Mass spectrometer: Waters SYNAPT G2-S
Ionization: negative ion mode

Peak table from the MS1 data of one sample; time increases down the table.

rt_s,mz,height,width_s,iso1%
328,201.114,1.3e3,5,-
328,857.179,2.3e2,13,-
329,473.146,2.3e3,6,24
329,283.051,8.2e2,4,-
329,461.144,7.1e2,5,-
329,495.131,3.9e2,6,-
329,237.053,2.6e2,4,-
329,137.097,1.8e2,9,-
329,329.025,1.3e2,5,-
330,527.087,5.2e2,6,-
330,369.119,4.7e2,6,-
330,262.115,3.2e2,10,-
330,280.119,2.4e2,9,-
330,110.032,1.5e2,24,-
331,410.129,1.7e3,7,29
331,509.019,3.7e2,5,-
331,333.746,2.7e2,6,-
331,478.114,1.8e2,9,-
331,423.167,1.7e2,9,-
331,565.026,1.7e2,8,-
331,271.155,1.3e2,11,-
332,387.168,7.4e2,7,-
332,598.126,1.9e2,13,-
332,402.995,1.9e2,11,-
334,452.958,7.0e2,17,-
334,243.124,5.1e2,9,-
334,381.017,3.2e2,8,-
334,333.712,2.2e2,10,-
334,858.184,1.7e2,5,-
334,304.915,1.4e2,7,-
335,301.129,1.5e3,5,-
335,270.134,5.2e2,3,-
335,259.099,2.8e2,4,-
335,333.516,2.5e2,8,-
335,333.530,2.2e2,11,-
335,155.024,2.1e2,6,-
335,598.139,1.9e2,4,-
335,343.215,1.5e2,10,-
336,242.139,1.4e3,5,-
336,462.967,8.7e2,19,25
336,695.179,7.0e2,13,43
336,116.035,6.2e2,4,-
336,453.175,6.0e2,3,-
336,741.188,4.5e2,3,-
336,333.669,4.3e2,7,-
336,712.081,4.1e2,13,-
336,167.050,4.0e2,15,-
336,315.103,1.6e2,9,-
337,301.072,1.6e3,5,-
337,224.047,1.6e3,19,-
337,196.098,1.2e3,4,15
337,459.096,7.2e2,4,-
337,333.603,3.9e2,6,-
337,291.091,3.5e2,16,-
337,333.405,2.7e2,8,-
337,383.010,2.5e2,25,-
337,367.014,2.2e2,17,-
337,268.155,2.1e2,6,-
337,256.061,2.1e2,21,-
337,333.440,2.0e2,19,-
337,333.553,1.9e2,9,-
337,429.178,1.6e2,6,-
338,209.061,1.0e3,20,-
338,197.060,4.8e2,17,-
338,333.708,4.8e2,8,-
338,704.984,4.6e2,10,51
338,333.632,3.5e2,9,-
338,333.730,3.5e2,11,-
338,333.560,3.2e2,10,-
338,511.053,3.0e2,12,-
338,401.998,2.5e2,12,-
338,333.542,1.9e2,8,-
339,267.066,2.1e3,6,11
339,223.040,1.5e3,16,-
339,175.024,1.5e3,6,-
339,252.043,1.4e3,6,-
339,225.055,1.3e3,16,-
339,511.086,9.4e2,6,-
339,404.173,6.4e2,6,-
339,254.140,3.9e2,6,-
339,251.034,3.4e2,10,-
339,333.659,3.2e2,14,-
339,253.560,2.8e2,8,-
339,587.064,2.3e2,8,-
339,390.966,2.1e2,11,-
339,333.381,1.6e2,12,-
340,777.114,7.5e2,6,-
340,113.024,6.3e2,7,-
340,431.229,5.3e2,5,-
340,704.974,5.1e2,8,46
340,333.034,4.4e2,12,-
340,415.190,4.0e2,11,-
340,333.622,3.7e2,16,-
340,210.063,3.0e2,6,-
340,333.352,2.6e2,8,-
340,299.187,2.5e2,7,-
340,587.070,2.1e2,8,-
340,333.303,1.4e2,12,-
340,182.036,1.4e2,9,-
341,373.130,1.4e3,5,-
341,557.134,1.3e3,31,-
341,195.045,1.3e3,18,-
341,554.110,9.1e2,7,-
341,400.995,8.4e2,17,-
341,208.053,7.5e2,12,-
341,196.051,5.2e2,17,-
341,333.610,4.5e2,20,-
341,328.073,3.7e2,6,-
341,215.002,3.4e2,25,-
341,333.681,2.9e2,8,-
341,180.058,2.8e2,17,-
341,621.107,2.7e2,6,-
341,333.089,1.9e2,13,-
341,333.595,1.9e2,10,-
342,449.110,1.9e3,5,23
342,351.019,7.2e2,17,-
342,479.103,4.2e2,6,-
342,395.170,4.0e2,5,-
342,297.172,2.6e2,20,-
342,251.129,2.5e2,11,-
342,343.211,2.2e2,7,-
342,445.079,2.2e2,10,-
342,333.332,2.0e2,10,-
342,333.526,2.0e2,9,-
342,280.120,1.6e2,6,-
343,463.125,2.2e3,5,25
343,197.118,8.2e2,4,-
343,285.135,8.1e2,4,-
343,577.122,3.8e2,13,-
343,607.134,3.5e2,9,-
343,284.149,1.8e2,5,-
343,411.978,1.6e2,6,-
343,253.523,1.4e2,6,-
344,349.202,7.8e2,4,-
344,385.151,4.1e2,4,-
344,311.114,3.8e2,4,-
344,558.138,3.5e2,26,39
344,555.117,2.5e2,8,-
344,169.066,1.9e2,15,-
346,222.076,7.1e2,7,-
346,381.102,5.4e2,10,-
346,443.194,5.1e2,10,-
346,251.097,4.5e2,15,-
346,429.212,4.4e2,17,-
346,459.223,3.7e2,12,-
346,243.125,3.1e2,8,-
346,336.027,2.5e2,14,-
346,218.979,2.0e2,11,-
346,383.207,1.7e2,9,-
347,373.151,4.2e2,5,-
347,240.044,4.1e2,14,-
347,365.015,3.5e2,16,-
347,193.035,3.2e2,20,-
347,439.160,2.9e2,4,-
347,226.058,1.7e2,20,-
347,226.018,1.6e2,13,-
347,333.343,1.5e2,13,-
348,363.167,1.1e3,5,-
348,271.155,8.5e2,5,-
348,287.187,6.8e2,5,-
348,251.094,4.3e2,6,-
348,284.065,3.7e2,12,-
348,345.158,3.0e2,8,-
348,827.168,2.6e2,18,59
348,430.218,2.3e2,12,-
349,391.198,1.6e3,5,26
349,423.167,6.9e2,4,-
349,459.234,4.7e2,4,-
349,203.082,3.8e2,8,-
349,543.046,3.1e2,26,-
349,295.131,3.0e2,10,-
349,833.343,2.5e2,6,-
349,469.115,1.9e2,10,-
349,172.098,1.5e2,24,-
350,432.225,1.3e3,3,38
350,479.111,2.6e2,16,-
350,288.126,2.5e2,6,-
350,267.123,2.4e2,13,-
351,283.061,2.3e3,15,-
351,211.043,2.0e3,9,17
351,358.134,1.3e3,6,30
351,266.101,9.0e2,7,-
351,268.037,8.4e2,16,-
351,287.151,7.6e2,5,-
351,287.107,5.6e2,8,-
351,273.173,5.3e2,8,-
351,376.144,2.1e2,17,-
352,245.139,1.6e3,5,-
352,477.140,1.5e3,5,-
352,285.066,1.4e3,10,15
352,725.351,1.1e3,6,38
352,621.111,1.1e3,9,35
352,801.336,4.0e2,5,-
352,244.998,3.9e2,12,-
352,307.134,3.9e2,4,-
352,221.082,2.2e2,7,-
353,503.084,1.9e3,4,-
353,335.025,7.9e2,6,-
353,421.232,4.7e2,6,-
353,291.085,4.4e2,7,-
353,362.165,4.3e2,11,-
353,285.135,2.4e2,12,-
354,445.245,1.3e3,6,-
354,445.210,1.0e3,4,-
354,525.157,9.6e2,6,-
354,341.103,9.2e2,6,-
354,363.202,5.8e2,7,-
354,389.182,5.0e2,5,-
354,227.128,4.2e2,9,-
354,318.137,3.4e2,8,-
354,265.145,3.4e2,10,-
354,343.214,3.1e2,11,-
354,385.149,3.0e2,7,-
354,547.026,2.9e2,8,-
354,559.121,2.7e2,7,-
354,295.155,2.6e2,13,-
354,501.099,2.4e2,10,-
355,439.188,2.0e3,3,-
355,509.041,1.7e3,21,30
355,427.162,1.5e3,4,-
355,284.151,1.3e3,6,-
355,164.071,8.3e2,22,-
355,407.173,7.8e2,4,-
355,285.040,7.3e2,11,-
355,419.192,4.3e2,6,-
355,225.113,3.9e2,12,-
355,520.112,3.1e2,5,-
355,187.097,3.0e2,14,-
355,116.928,2.9e2,15,-
355,417.214,2.6e2,24,-
356,303.218,1.7e3,6,-
356,429.215,1.3e3,8,-
356,387.167,1.3e3,5,-
356,441.181,1.1e3,9,-
356,373.188,9.6e2,4,-
356,447.197,7.8e2,9,-
356,463.125,7.0e2,10,-
356,281.104,6.2e2,8,-
356,301.038,5.9e2,4,-
356,232.994,5.4e2,12,-
356,425.182,5.2e2,8,-
356,579.117,4.4e2,9,-
356,343.048,3.2e2,8,-
356,425.113,2.6e2,6,-
356,421.164,2.2e2,9,-
356,258.039,2.0e2,9,-
358,654.302,2.1e3,4,-
358,175.025,1.7e3,4,-
358,239.069,1.3e3,10,-
358,113.024,1.1e3,6,-
358,229.018,7.9e2,9,-
358,654.805,6.9e2,7,-
358,463.163,6.6e2,6,-
358,183.103,5.5e2,4,-
358,240.124,5.3e2,5,-
358,648.302,5.1e2,3,-
358,288.128,3.9e2,6,-
358,147.045,3.4e2,16,-
358,332.156,3.3e2,7,-
358,231.033,3.1e2,14,-
358,1105.542,3.1e2,4,-
358,637.144,2.8e2,17,-
358,395.174,2.6e2,10,-
358,559.135,2.5e2,9,-
358,315.182,2.3e2,14,-
358,236.056,2.3e2,12,-
358,495.225,2.3e2,9,-
358,325.132,1.6e2,6,-
359,155.108,1.3e3,3,-
359,267.124,1.2e3,6,-
359,957.472,7.5e2,4,-
359,229.145,4.0e2,6,-
359,397.187,3.5e2,14,-
359,221.117,3.4e2,6,-
359,414.184,3.3e2,7,-
359,511.039,3.1e2,7,-
359,417.206,2.5e2,10,-
359,199.998,2.4e2,11,-
359,162.023,2.3e2,14,-
359,379.032,1.4e2,5,-
360,455.191,1.1e3,4,-
360,404.175,1.1e3,11,18
360,258.992,7.1e2,15,-
360,292.156,6.1e2,4,-
360,413.184,6.0e2,6,-
360,267.161,5.6e2,7,-
360,547.017,4.8e2,18,-
360,361.189,3.9e2,7,-
360,559.112,3.7e2,9,-
361,197.154,1.8e3,5,-
361,415.198,1.7e3,6,-
361,268.156,1.2e3,4,-
361,364.998,1.1e3,9,-
361,343.177,8.7e2,3,-
361,269.139,6.2e2,5,-
361,273.170,5.3e2,4,-
361,358.133,5.2e2,9,-
361,461.110,4.9e2,4,-
361,311.114,4.6e2,6,-
361,270.171,4.0e2,7,-
361,261.008,3.4e2,9,-
361,342.113,3.3e2,4,-
361,119.050,3.0e2,7,-
361,427.197,3.0e2,14,-
361,541.027,2.8e2,7,-
361,202.050,2.1e2,9,-
361,201.023,2.0e2,6,-
362,354.990,1.7e3,6,-
362,335.010,1.4e3,9,-
362,199.007,1.2e3,10,-
362,217.018,9.4e2,8,-
362,432.224,6.2e2,3,-
362,370.965,5.6e2,3,-
362,313.166,4.3e2,9,-
362,283.156,3.3e2,11,-
362,367.178,3.2e2,16,-
362,180.912,2.4e2,7,-
363,281.140,1.3e3,17,-
363,407.008,8.8e2,4,-
363,457.207,7.9e2,12,-
363,255.160,3.9e2,13,-
365,387.166,1.7e3,7,-
365,684.898,1.2e3,4,-
365,435.135,1.1e3,4,-
365,684.784,9.9e2,4,-
365,445.251,6.1e2,10,-
365,684.749,6.1e2,8,-
365,507.153,5.5e2,5,-
366,435.013,2.0e3,3,-
366,438.695,1.7e3,5,79
366,435.043,1.4e3,4,-
366,690.228,1.4e3,8,-
366,438.949,1.4e3,10,-
366,434.749,1.2e3,5,86
366,908.932,1.0e3,4,-
366,438.743,9.1e2,8,-
366,690.003,7.5e2,7,-
366,689.722,7.0e2,8,-
366,689.520,6.6e2,6,-
367,438.762,2.2e3,4,27
367,438.827,1.4e3,5,104
367,438.811,1.3e3,8,86
367,439.088,1.3e3,7,59
367,438.797,1.3e3,5,90
367,909.552,1.3e3,5,-
367,437.905,1.2e3,9,-
367,909.766,1.1e3,7,-
367,690.155,1.0e3,6,-
367,437.720,9.9e2,8,-
367,690.352,9.2e2,7,-
367,690.199,8.9e2,6,87
367,690.093,8.7e2,7,-
367,438.146,8.3e2,7,108
367,908.899,8.2e2,9,-
367,435.112,8.0e2,8,-
367,439.215,8.0e2,10,-
367,438.369,7.8e2,5,-
367,909.137,7.7e2,7,142
367,690.119,7.6e2,7,92
367,690.175,7.4e2,7,-
367,438.234,7.0e2,8,-
367,688.405,5.9e2,6,103
367,910.366,5.6e2,7,-
367,441.170,5.5e2,7,-
368,439.050,1.7e3,7,-
368,438.029,1.6e3,6,-
368,437.756,1.5e3,7,-
368,439.017,1.5e3,7,-
368,438.893,1.4e3,6,61
368,439.074,1.4e3,5,-
368,437.973,1.4e3,7,-
368,437.914,1.3e3,10,-
368,438.722,1.3e3,8,-
368,439.106,1.3e3,9,61
368,909.594,1.3e3,7,-
368,439.238,1.1e3,10,-
368,689.908,1.1e3,7,83
368,438.072,1.1e3,9,62
368,439.126,1.0e3,7,-
368,439.251,1.0e3,6,-
368,910.034,9.3e2,7,-
368,909.420,9.2e2,7,-
368,690.287,8.8e2,6,-
368,909.729,8.5e2,7,-
368,689.930,8.2e2,9,83
368,437.791,8.1e2,9,-
368,438.102,7.9e2,4,-
368,690.569,7.5e2,7,-
368,688.664,7.2e2,8,-
368,910.325,7.1e2,7,-
368,910.113,7.0e2,6,-
368,437.837,6.3e2,7,-
368,437.672,6.0e2,5,-
368,689.830,5.5e2,5,-
368,908.822,5.3e2,7,136
368,909.206,4.9e2,7,174
370,438.976,2.2e3,6,-
370,439.193,2.1e3,6,-
370,438.002,1.7e3,7,-
370,438.084,1.6e3,5,67
